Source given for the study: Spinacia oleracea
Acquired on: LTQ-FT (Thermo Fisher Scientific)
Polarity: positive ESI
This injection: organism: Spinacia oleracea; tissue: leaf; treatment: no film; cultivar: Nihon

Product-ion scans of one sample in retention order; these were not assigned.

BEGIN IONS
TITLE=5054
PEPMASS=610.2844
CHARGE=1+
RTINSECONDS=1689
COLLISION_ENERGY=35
195.0723 20
236.1277 9
365.2283 12
368.1445 12
397.2267 95
398.2064 26
436.0286 12
448.1874 100
449.1937 23
577.1710 26
END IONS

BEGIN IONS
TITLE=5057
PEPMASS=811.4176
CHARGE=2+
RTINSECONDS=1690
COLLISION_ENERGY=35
666.0705 40
679.7196 54
680.4656 69
722.5739 28
736.2476 73
736.9847 100
788.4970 17
1164.4186 33
1165.4318 22
1221.4562 18
END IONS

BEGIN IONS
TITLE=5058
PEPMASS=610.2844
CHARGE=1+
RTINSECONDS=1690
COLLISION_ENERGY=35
195.0906 19
236.2318 9
365.1918 13
368.1348 12
397.2081 96
398.2410 24
436.1135 13
448.1505 100
449.2578 23
577.1901 22
END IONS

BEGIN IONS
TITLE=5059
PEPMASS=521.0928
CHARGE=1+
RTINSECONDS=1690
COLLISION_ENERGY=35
345.0596 100
END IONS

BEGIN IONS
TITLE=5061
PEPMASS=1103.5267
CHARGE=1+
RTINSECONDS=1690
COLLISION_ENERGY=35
485.2095 16
486.2554 22
647.2271 13
648.1956 25
665.2410 59
666.1925 100
667.3061 13
1044.2410 23
1084.4597 36
1085.6709 13
END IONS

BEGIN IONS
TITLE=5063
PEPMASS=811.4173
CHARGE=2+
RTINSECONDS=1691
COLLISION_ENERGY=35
666.1114 22
680.1152 72
680.9772 16
722.9313 13
736.5873 100
737.4075 25
788.1996 16
1164.4780 17
1165.4929 22
1222.4644 11
END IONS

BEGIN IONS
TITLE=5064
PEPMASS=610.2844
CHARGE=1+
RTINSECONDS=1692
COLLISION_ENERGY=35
195.0876 16
236.1471 8
365.2290 13
368.1331 11
397.2087 96
398.2503 24
436.0986 12
448.2029 100
449.2185 23
577.2532 20
END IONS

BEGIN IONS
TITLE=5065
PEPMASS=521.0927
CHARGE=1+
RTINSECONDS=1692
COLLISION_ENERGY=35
345.0321 100
END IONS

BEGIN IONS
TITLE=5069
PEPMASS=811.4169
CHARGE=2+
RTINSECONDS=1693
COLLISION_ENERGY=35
666.1007 18
680.0702 68
680.8956 15
722.9927 12
736.6126 100
737.5060 23
788.2070 14
1164.4048 15
1165.5040 21
1221.3970 10
END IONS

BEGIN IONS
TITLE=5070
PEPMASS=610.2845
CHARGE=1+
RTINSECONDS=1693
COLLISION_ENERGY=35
195.1056 18
236.2509 8
365.2110 12
368.2604 13
397.1685 95
398.2015 25
436.0699 13
448.1309 100
449.1411 23
577.1855 23
END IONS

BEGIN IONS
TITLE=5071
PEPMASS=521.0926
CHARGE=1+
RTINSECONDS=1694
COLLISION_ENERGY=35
345.0732 100
END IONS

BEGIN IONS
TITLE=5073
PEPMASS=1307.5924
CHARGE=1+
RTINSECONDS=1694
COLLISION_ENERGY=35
648.4288 100
END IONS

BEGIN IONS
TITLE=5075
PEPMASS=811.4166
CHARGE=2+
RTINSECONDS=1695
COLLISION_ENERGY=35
666.1066 21
680.0601 63
681.0096 12
722.6306 18
736.5662 100
737.4213 13
788.5041 11
1164.4463 19
1165.5095 14
1221.4379 10
END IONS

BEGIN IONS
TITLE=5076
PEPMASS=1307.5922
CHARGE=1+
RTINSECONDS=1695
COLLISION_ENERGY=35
1146.8005 100
1285.6011 62
END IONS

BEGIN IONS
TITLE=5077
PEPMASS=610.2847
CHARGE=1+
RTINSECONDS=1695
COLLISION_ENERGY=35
195.0933 17
365.1871 14
368.0984 11
397.2126 92
398.1829 22
436.1479 13
448.2230 100
449.2784 21
577.2368 21
578.1965 9
END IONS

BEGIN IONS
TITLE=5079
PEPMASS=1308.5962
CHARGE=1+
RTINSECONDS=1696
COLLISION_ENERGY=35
1207.3281 83
1231.6787 100
END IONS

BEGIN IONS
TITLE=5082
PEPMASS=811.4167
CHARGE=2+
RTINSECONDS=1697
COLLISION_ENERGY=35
666.0369 39
680.0185 94
680.9216 22
722.5818 24
736.2562 79
736.8906 100
1065.3994 15
1164.4473 30
1165.4116 23
1221.4708 18
END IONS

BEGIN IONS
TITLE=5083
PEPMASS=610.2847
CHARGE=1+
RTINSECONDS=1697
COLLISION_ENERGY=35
195.1188 19
365.2089 15
368.1771 11
397.2181 100
398.2192 26
436.0829 13
448.1985 100
449.1967 24
577.2239 24
578.2257 10
END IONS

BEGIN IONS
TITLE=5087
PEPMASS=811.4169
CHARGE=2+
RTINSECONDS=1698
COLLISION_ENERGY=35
665.7568 11
666.3920 14
679.7568 35
680.4371 47
722.9083 15
736.5572 100
737.4138 21
1164.4664 19
1165.4890 12
1222.4420 10
END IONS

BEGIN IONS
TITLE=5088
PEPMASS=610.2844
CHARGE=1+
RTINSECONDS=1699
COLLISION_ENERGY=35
195.0757 17
365.2068 14
368.0920 12
397.1812 100
398.2111 29
436.1803 14
448.2064 92
449.1886 28
577.2770 22
578.2945 10
END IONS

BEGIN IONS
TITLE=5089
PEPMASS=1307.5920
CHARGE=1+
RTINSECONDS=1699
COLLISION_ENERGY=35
524.3001 100
650.3247 95
END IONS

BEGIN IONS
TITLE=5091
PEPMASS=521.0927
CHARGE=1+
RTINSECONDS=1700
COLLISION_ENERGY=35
345.0599 100
359.0491 9
END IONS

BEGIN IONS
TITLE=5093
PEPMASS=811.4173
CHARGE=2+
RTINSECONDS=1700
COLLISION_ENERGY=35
666.0333 21
680.0625 64
680.9197 14
722.5931 15
736.5672 100
737.4595 19
788.0795 19
1164.4675 20
1165.4587 15
1221.4873 10
END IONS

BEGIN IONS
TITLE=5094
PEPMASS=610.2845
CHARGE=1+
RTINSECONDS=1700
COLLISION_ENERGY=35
195.1117 18
365.2108 13
368.1548 12
397.1640 94
398.2419 24
436.1044 14
448.1353 100
449.1520 27
577.1851 23
578.2158 10
END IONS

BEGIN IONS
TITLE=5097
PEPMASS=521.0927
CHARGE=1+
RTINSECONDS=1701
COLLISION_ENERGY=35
345.0660 100
359.1610 7
END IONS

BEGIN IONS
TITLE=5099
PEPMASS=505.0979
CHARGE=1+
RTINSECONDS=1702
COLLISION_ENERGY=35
329.0765 100
END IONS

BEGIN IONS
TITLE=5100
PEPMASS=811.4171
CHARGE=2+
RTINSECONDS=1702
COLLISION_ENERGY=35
666.4207 28
679.7447 51
680.4370 77
722.6727 30
736.3158 88
736.9637 100
788.0760 22
1164.4706 31
1165.4141 24
1221.4543 17
END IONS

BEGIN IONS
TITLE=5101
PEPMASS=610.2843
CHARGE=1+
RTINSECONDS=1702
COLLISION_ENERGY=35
195.1223 17
236.2089 9
365.1869 14
368.1917 11
397.2095 98
398.2004 27
436.1006 14
448.1901 100
449.2664 25
577.2165 24
END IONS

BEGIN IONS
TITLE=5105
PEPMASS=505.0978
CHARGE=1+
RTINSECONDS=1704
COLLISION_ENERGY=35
329.0359 100
END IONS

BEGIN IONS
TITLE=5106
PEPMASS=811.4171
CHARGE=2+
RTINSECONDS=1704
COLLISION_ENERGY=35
665.9840 19
680.0375 66
722.6357 18
736.5894 100
737.5346 14
788.0831 14
1164.4320 19
1165.4412 15
1221.4175 10
1222.4373 9
END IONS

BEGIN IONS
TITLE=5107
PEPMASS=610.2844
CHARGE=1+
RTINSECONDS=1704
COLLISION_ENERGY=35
195.2086 16
365.2153 14
368.1757 11
397.1940 99
398.2014 23
436.0793 14
448.1659 100
449.1360 24
577.2433 23
578.2092 9
END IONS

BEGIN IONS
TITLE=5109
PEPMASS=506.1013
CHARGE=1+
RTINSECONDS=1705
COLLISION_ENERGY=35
329.1375 100
330.1073 16
END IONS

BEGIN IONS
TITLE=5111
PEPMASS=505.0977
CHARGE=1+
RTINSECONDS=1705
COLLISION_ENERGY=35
329.0800 100
END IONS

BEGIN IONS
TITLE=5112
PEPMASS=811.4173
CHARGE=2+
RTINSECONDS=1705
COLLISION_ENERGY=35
666.1246 25
680.0523 68
680.9908 11
723.0104 12
736.5466 100
737.4658 16
788.0900 17
1164.4177 19
1165.4319 13
1221.4229 11
END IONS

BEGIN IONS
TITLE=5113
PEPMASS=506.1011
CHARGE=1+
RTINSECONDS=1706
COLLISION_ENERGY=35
329.0666 100
330.0754 19
END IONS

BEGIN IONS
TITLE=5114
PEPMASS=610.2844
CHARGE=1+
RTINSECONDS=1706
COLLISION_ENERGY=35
195.1187 19
236.2067 9
365.2345 15
368.1400 11
397.2390 100
398.2221 27
436.1044 13
448.1936 99
449.3105 21
577.2088 22
END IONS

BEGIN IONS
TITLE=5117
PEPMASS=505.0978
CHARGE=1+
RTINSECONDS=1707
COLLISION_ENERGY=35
329.0748 100
END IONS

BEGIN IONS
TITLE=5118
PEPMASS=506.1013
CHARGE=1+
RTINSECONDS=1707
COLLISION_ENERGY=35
329.1450 100
330.0893 14
END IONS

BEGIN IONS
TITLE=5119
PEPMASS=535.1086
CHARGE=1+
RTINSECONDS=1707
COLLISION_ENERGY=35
359.1162 100
END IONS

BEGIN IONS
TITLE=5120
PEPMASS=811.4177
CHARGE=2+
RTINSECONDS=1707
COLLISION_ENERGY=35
666.0703 27
680.0422 66
680.9749 9
722.5956 17
736.5262 100
737.3820 19
788.2189 18
1164.4390 21
1165.4662 14
1221.4751 9
END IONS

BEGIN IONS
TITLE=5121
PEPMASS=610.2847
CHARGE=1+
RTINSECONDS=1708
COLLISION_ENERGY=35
195.1021 19
365.2504 15
368.1742 11
397.2315 98
398.2438 24
436.1198 15
448.1785 100
449.2139 25
577.1926 23
578.2034 9
END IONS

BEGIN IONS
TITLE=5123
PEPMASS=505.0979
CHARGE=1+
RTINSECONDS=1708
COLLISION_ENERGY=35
329.1049 100
END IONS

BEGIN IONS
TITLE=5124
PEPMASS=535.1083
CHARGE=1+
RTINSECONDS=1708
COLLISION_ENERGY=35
359.1186 100
END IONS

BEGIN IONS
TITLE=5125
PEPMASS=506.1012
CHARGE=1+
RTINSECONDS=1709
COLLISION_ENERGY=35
329.1183 100
330.1152 21
END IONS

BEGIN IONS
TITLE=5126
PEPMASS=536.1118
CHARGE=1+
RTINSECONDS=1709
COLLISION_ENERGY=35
359.1488 99
360.1019 100
END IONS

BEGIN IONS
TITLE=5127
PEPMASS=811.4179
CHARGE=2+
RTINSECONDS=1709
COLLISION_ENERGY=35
666.1161 24
680.0112 64
681.0193 15
722.9376 15
736.5969 100
737.3704 24
788.1114 11
1164.4634 16
1165.4548 17
1222.5172 11
END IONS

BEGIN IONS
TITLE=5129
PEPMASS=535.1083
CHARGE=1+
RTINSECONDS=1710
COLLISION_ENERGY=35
359.0991 100
END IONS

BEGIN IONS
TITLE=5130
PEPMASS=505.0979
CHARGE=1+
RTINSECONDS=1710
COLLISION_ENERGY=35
329.0792 100
END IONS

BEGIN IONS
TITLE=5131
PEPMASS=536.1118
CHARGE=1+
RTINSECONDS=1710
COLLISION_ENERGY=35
359.1450 62
360.0825 100
END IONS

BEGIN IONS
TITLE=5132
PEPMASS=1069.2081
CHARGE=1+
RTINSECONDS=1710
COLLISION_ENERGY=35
951.6759 100
952.5074 56
END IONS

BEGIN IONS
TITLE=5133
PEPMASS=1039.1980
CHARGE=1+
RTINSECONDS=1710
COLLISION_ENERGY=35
331.0516 23
497.4261 65
592.3459 89
594.6298 36
617.3242 21
629.1840 100
659.2709 46
858.4363 21
END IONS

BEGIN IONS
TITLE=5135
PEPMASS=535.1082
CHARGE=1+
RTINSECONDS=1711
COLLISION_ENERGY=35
359.1151 100
END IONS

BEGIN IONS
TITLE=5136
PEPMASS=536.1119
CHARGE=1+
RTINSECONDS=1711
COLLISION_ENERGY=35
359.1459 70
360.1173 100
END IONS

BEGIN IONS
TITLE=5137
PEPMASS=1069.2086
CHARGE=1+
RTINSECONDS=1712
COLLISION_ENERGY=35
346.1493 94
723.4612 45
756.7198 67
757.3891 100
831.5348 20
998.0712 20
1051.6833 69
END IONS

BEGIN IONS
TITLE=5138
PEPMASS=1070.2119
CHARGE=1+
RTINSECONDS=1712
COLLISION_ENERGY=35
674.6956 20
767.1293 40
875.9733 13
935.0811 100
971.6589 71
END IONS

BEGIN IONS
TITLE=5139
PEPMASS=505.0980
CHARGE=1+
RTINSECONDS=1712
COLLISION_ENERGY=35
329.0967 100
END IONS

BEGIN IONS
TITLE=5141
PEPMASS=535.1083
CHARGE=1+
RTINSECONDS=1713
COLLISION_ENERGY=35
359.0724 100
END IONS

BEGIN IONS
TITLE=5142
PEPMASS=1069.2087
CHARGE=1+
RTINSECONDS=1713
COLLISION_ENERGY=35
698.1351 28
871.1987 100
END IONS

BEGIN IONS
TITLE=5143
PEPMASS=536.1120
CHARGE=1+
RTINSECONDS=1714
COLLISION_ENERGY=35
359.1183 67
360.0729 100
END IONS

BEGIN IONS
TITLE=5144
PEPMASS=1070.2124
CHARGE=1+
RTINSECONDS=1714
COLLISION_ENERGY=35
337.1252 27
677.5855 100
END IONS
